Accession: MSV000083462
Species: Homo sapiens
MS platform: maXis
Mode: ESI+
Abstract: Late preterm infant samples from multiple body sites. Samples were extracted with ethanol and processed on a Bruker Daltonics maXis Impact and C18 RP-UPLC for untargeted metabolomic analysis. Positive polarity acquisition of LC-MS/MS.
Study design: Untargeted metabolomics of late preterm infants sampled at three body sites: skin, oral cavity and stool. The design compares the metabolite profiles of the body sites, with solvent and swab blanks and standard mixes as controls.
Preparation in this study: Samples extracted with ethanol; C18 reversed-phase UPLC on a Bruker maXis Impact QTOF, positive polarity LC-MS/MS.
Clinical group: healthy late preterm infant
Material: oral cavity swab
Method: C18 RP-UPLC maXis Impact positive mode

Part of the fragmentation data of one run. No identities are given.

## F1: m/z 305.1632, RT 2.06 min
(305.164,100),
(260.152,3),
(241.093,3),
(235.056,2),
(217.043,2),
(215.023,2),
(181.071,2),
(149.016,2),
(138.067,10),
(137.063,43),
(122.040,4),
(105.035,2)

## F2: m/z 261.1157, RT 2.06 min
(131.003,6),
(121.085,5),
(120.084,100),
(116.072,19),
(103.058,10),
(70.068,7)

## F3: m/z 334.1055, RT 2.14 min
(151.066,1),
(150.066,10),
(149.064,100),
(106.039,2),
(105.037,28)

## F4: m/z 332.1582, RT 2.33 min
(167.075,4),
(150.067,10),
(149.064,100),
(137.063,3),
(106.041,1),
(105.037,25)

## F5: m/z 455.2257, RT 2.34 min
(292.139,2),
(251.133,1),
(241.088,4),
(227.109,1),
(217.150,1),
(216.148,12),
(215.145,100),
(213.093,6),
(209.095,2),
(195.082,6),
(181.105,2),
(170.139,1),
(169.139,6),
(167.088,8),
(149.064,2),
(129.070,2),
(102.059,2),
(84.047,5),
(70.068,14)

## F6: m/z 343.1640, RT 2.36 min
(215.024,3),
(201.127,3),
(185.086,16),
(181.053,4),
(164.083,9),
(163.080,90),
(154.067,5),
(153.061,11),
(139.041,2),
(125.065,3),
(110.040,3),
(106.041,12),
(105.037,100),
(77.042,3)

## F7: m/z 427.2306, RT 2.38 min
(312.199,5),
(264.140,6),
(261.074,8),
(259.031,6),
(243.060,3),
(241.150,8),
(239.133,3),
(217.128,4),
(216.150,9),
(215.145,100),
(213.096,3),
(211.148,5),
(209.086,6),
(185.100,5),
(183.156,18),
(169.138,7),
(167.089,5),
(149.064,4),
(140.075,14),
(116.074,5),
(105.038,5),
(70.068,18)

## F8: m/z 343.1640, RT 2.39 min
(341.167,2),
(287.060,3),
(261.065,3),
(215.150,2),
(201.130,5),
(200.133,4),
(185.087,19),
(184.136,2),
(181.056,6),
(181.014,2),
(179.006,2),
(164.083,11),
(163.080,84),
(155.083,2),
(154.067,6),
(153.058,15),
(149.087,2),
(125.063,5),
(106.041,4),
(105.037,100)

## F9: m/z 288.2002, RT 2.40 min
(219.060,4),
(215.027,3),
(201.051,3),
(197.021,5),
(193.091,2),
(176.116,2),
(175.114,15),
(173.052,2),
(171.117,5),
(157.101,5),
(143.123,7),
(129.105,33),
(118.090,22),
(116.076,6),
(87.103,4),
(86.099,100),
(72.084,9)

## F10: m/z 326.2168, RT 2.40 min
(291.049,16),
(229.161,10),
(219.062,5),
(217.079,7),
(211.152,14),
(184.160,12),
(183.154,100),
(183.122,9),
(117.076,6),
(116.074,49),
(105.037,6),
(86.100,15),
(71.071,5),
(70.068,49)

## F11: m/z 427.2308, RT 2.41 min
(389.178,5),
(227.096,4),
(219.063,5),
(217.127,4),
(217.073,5),
(216.157,4),
(215.146,100),
(215.029,4),
(185.098,10),
(183.155,8),
(169.141,7),
(167.086,5),
(140.075,11),
(116.074,5),
(105.037,5),
(86.100,4),
(70.069,20)

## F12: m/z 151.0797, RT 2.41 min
(149.063,13),
(106.040,15),
(105.039,100),
(96.055,6),
(95.052,35),
(79.057,5),
(77.041,25)

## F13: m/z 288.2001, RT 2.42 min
(224.168,2),
(217.086,1),
(215.027,2),
(197.017,1),
(177.053,1),
(176.118,1),
(175.114,16),
(171.116,3),
(163.078,1),
(157.099,2),
(144.121,1),
(143.123,6),
(130.110,1),
(129.107,24),
(118.090,26),
(116.074,2),
(105.035,1),
(87.103,5),
(86.099,100),
(72.084,9),
(70.074,2),
(69.073,5)

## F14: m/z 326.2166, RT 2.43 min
(307.165,4),
(291.049,14),
(285.072,5),
(229.163,15),
(215.030,5),
(211.151,12),
(197.020,8),
(193.093,5),
(184.157,13),
(183.155,100),
(149.065,6),
(116.074,58),
(105.035,5),
(86.099,19),
(70.068,39)

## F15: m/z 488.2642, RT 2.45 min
(488.262,6),
(399.082,6),
(342.193,13),
(341.192,96),
(337.113,7),
(277.114,8),
(267.130,8),
(263.149,6),
(255.127,7),
(245.136,44),
(244.137,100),
(227.106,6),
(218.142,13),
(217.139,64),
(181.052,7),
(149.064,8),
(148.090,6),
(147.082,27),
(126.059,7),
(120.085,40),
(116.077,8),
(70.068,17)

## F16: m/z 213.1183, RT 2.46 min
(211.154,5),
(168.078,5),
(167.077,34),
(152.054,3),
(151.045,6),
(150.070,8),
(149.065,52),
(135.086,5),
(123.047,7),
(109.066,4),
(107.053,12),
(106.041,10),
(105.071,4),
(105.037,100),
(103.057,7),
(99.049,4),
(97.079,4),
(95.052,20),
(84.964,3),
(77.042,9)

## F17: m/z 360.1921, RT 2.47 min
(213.130,3),
(208.102,13),
(191.075,16),
(190.093,3),
(185.086,7),
(167.074,7),
(164.082,6),
(163.081,100),
(147.049,2),
(123.047,9),
(120.085,3),
(106.040,5),
(105.037,76)

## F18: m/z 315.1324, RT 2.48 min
(263.099,2),
(235.103,3),
(209.087,4),
(204.086,2),
(197.088,11),
(195.069,2),
(194.063,10),
(185.085,2),
(183.071,2),
(182.062,14),
(181.091,2),
(179.038,2),
(178.067,6),
(170.062,2),
(167.076,7),
(166.068,2),
(152.051,2),
(150.068,9),
(149.065,100),
(106.040,3),
(105.037,41),
(95.052,2)

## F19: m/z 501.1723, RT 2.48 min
(501.172,100),
(369.123,1),
(317.091,3),
(301.100,1),
(263.147,1),
(261.116,2),
(259.074,1),
(237.038,1),
(232.069,2),
(219.027,1),
(209.088,1),
(191.034,1),
(187.092,1),
(186.090,2),
(185.086,10),
(177.011,1),
(171.002,1),
(170.064,2),
(159.003,1),
(154.067,1),
(153.059,3),
(116.075,1)

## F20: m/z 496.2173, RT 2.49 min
(337.116,2),
(281.111,4),
(267.126,2),
(263.099,3),
(251.132,6),
(251.101,2),
(227.098,11),
(209.088,9),
(197.087,9),
(195.068,2),
(194.064,7),
(186.090,11),
(185.087,100),
(170.063,7),
(167.076,3),
(154.066,6),
(153.060,18),
(133.053,4),
(125.064,3),
(115.043,4),
(97.031,2),
(87.047,2)

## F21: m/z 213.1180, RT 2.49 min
(211.150,4),
(168.079,4),
(167.072,7),
(152.052,4),
(150.069,8),
(149.064,57),
(135.084,4),
(107.053,5),
(106.041,7),
(105.074,7),
(105.038,100),
(99.049,4),
(97.078,3),
(96.055,4),
(95.053,18),
(91.057,7),
(84.963,4),
(77.041,8)

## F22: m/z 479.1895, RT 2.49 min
(281.110,30),
(263.098,22),
(251.134,48),
(251.099,28),
(235.101,14),
(227.099,65),
(223.103,16),
(221.086,13),
(209.088,100),
(198.088,17),
(197.087,90),
(195.069,31),
(194.063,60),
(186.088,13),
(185.087,96),
(184.078,16),
(182.063,22),
(178.067,16),
(170.061,13),
(167.076,64),
(153.059,23),
(115.042,14)

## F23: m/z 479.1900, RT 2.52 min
(281.112,31),
(263.100,35),
(251.133,47),
(251.100,38),
(235.103,16),
(227.099,71),
(221.089,15),
(219.109,14),
(210.090,13),
(209.089,99),
(197.087,92),
(195.070,43),
(194.064,81),
(185.087,100),
(184.079,13),
(182.063,21),
(178.069,32),
(170.064,18),
(167.076,55),
(154.067,12),
(153.058,24),
(115.043,14)

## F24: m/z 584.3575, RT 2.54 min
(415.251,23),
(414.247,100),
(397.222,8),
(396.231,7),
(365.147,13),
(341.158,8),
(337.114,10),
(326.199,9),
(325.197,45),
(317.191,14),
(268.174,18),
(228.142,10),
(219.123,7),
(218.120,82),
(202.096,7),
(201.094,51),
(200.110,49),
(197.134,47),
(171.118,9),
(170.143,8),
(169.140,60),
(143.123,12)

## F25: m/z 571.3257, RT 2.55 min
(365.148,4),
(342.213,2),
(338.122,1),
(337.114,5),
(329.191,5),
(324.203,1),
(261.119,1),
(244.145,3),
(243.142,20),
(232.126,1),
(231.122,10),
(230.121,100),
(225.130,3),
(216.150,6),
(215.146,37),
(213.093,10),
(197.135,4),
(133.067,4),
(116.075,1),
(86.099,2),
(70.070,4)

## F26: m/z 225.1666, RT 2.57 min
(225.167,42),
(163.045,1),
(150.985,1),
(149.065,5),
(140.061,1),
(137.112,1),
(133.068,1),
(126.114,4),
(125.112,100),
(105.039,7),
(96.071,4),
(95.059,2),
(93.072,2),
(82.056,12),
(79.057,1)

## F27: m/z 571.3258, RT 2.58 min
(365.147,27),
(338.121,8),
(337.113,33),
(329.190,9),
(301.087,7),
(297.179,10),
(297.140,10),
(295.120,11),
(293.108,5),
(291.127,11),
(279.098,6),
(261.119,14),
(243.142,25),
(231.124,11),
(230.121,100),
(216.152,5),
(215.144,42),
(213.092,14),
(197.133,6),
(149.063,6),
(72.081,5),
(70.066,5)

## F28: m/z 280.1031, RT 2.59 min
(280.103,2),
(214.124,3),
(213.120,19),
(206.046,3),
(205.053,7),
(204.050,61),
(186.040,13),
(157.020,4),
(156.017,47),
(125.094,8),
(125.076,3),
(124.091,100),
(123.082,4),
(122.076,8),
(120.060,2),
(110.064,5),
(109.052,4),
(108.048,56),
(95.064,4),
(93.058,4),
(92.053,36),
(80.053,2)

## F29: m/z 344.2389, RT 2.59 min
(327.213,11),
(239.155,3),
(185.087,11),
(177.118,20),
(165.097,3),
(164.084,12),
(163.081,86),
(154.067,7),
(153.060,6),
(149.067,4),
(142.093,3),
(134.095,3),
(133.091,64),
(107.074,4),
(106.041,9),
(105.037,100),
(95.055,3),
(89.063,62),
(87.047,6)

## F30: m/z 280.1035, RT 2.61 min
(280.103,2),
(214.123,3),
(213.121,20),
(206.047,3),
(205.053,5),
(204.051,61),
(186.040,13),
(157.020,4),
(156.017,47),
(125.094,8),
(125.078,4),
(124.092,100),
(123.083,4),
(122.076,8),
(120.061,2),
(110.064,5),
(109.051,4),
(108.048,60),
(107.065,2),
(95.064,5),
(93.058,4),
(92.053,36)
